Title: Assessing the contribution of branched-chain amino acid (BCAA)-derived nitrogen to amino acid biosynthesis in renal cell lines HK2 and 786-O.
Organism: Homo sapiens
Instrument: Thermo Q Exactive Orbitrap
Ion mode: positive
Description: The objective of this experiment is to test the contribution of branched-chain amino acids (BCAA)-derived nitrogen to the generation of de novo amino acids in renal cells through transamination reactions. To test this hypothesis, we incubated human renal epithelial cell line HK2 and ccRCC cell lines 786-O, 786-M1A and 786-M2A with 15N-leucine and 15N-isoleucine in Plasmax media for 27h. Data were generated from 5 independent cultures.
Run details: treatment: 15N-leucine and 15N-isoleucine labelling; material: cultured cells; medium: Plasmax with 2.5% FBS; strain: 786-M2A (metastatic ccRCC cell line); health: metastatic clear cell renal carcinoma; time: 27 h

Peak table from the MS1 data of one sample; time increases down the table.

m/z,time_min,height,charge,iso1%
374.035,10.64,1.5e5,-,-
190.083,10.64,1.1e5,-,-
148.074,10.66,1.1e6,-,-
130.045,10.66,9.6e5,-,-
170.042,10.66,8.3e5,-,-
149.052,10.66,7.2e5,-,-
189.086,10.66,5.7e5,-,-
191.110,10.66,4.5e5,-,-
130.065,10.66,3.9e5,-,-
130.061,10.66,3.2e5,-,-
226.037,10.66,3.0e5,-,-
386.191,10.66,3.0e5,-,-
131.041,10.66,2.4e5,-,-
192.024,10.68,8.4e5,-,-
148.082,10.68,8.4e5,-,-
148.036,10.68,7.0e5,-,-
149.039,10.68,4.9e5,-,-
360.143,10.68,4.6e5,-,-
104.055,10.68,2.9e5,-,-
130.008,10.68,2.7e5,-,-
149.006,10.68,2.7e5,-,-
130.041,10.68,2.0e5,-,-
130.067,10.68,1.3e5,-,-
213.093,10.70,5.9e5,-,-
193.021,10.70,2.4e5,-,-
474.059,10.70,2.3e5,-,-
523.145,10.70,2.2e5,-,-
129.127,10.70,9.1e4,-,-
686.096,10.72,1.0e6,1,42
148.111,10.72,8.7e5,-,-
428.035,10.72,5.4e5,-,-
212.080,10.72,2.9e5,-,-
80.049,10.72,2.2e5,-,-
335.062,10.72,1.9e5,-,-
567.109,10.72,9.5e4,-,-
212.084,10.74,7.3e5,-,-
212.105,10.74,7.1e5,-,-
137.058,10.74,2.5e5,-,-
173.020,10.74,2.1e5,-,-
82.052,10.74,1.1e5,-,-
